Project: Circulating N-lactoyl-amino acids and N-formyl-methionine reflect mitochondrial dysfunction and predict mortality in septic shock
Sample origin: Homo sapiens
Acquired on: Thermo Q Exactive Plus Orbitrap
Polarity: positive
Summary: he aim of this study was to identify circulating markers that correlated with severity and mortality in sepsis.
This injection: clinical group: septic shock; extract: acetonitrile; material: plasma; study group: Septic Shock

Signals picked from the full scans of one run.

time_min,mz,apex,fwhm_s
3.16,490.206,2.3e5,15
3.16,641.307,1.9e5,5
3.16,746.462,1.7e5,19
3.16,596.377,1.5e5,18
3.16,195.099,1.2e5,5
3.16,562.354,1.1e5,11
3.16,479.200,8.8e4,16
3.16,110.035,7.9e4,6
3.16,337.142,6.7e4,8
3.18,138.054,9.8e4,6
3.18,402.284,8.2e4,18
3.18,426.321,6.4e4,7
3.18,481.327,6.0e4,8
3.20,533.004,2.1e5,11
3.20,193.162,1.8e5,5
3.20,768.476,1.3e5,19
3.20,456.310,1.0e5,12
3.20,632.231,8.2e4,12
3.20,602.337,6.6e4,19
3.22,113.034,8.2e5,8
3.22,114.058,7.0e5,8
3.22,227.135,2.9e5,7
3.22,370.171,2.5e5,8
3.22,626.389,2.5e5,14
3.22,611.053,1.6e5,16
3.22,603.265,1.6e5,9
3.22,591.256,8.9e4,9
3.22,370.208,8.3e4,5
3.24,114.059,1.0e6,8
3.24,172.119,9.8e5,11
3.24,115.072,7.5e5,9
3.24,339.141,5.3e5,9
3.24,371.166,5.1e5,9
3.24,226.082,4.1e5,12
3.24,80.948,3.6e5,13
3.24,249.107,3.6e5,7
3.24,152.022,2.3e5,7
3.24,529.168,1.8e5,8
3.24,790.487,1.7e5,6
3.24,405.263,1.6e5,21
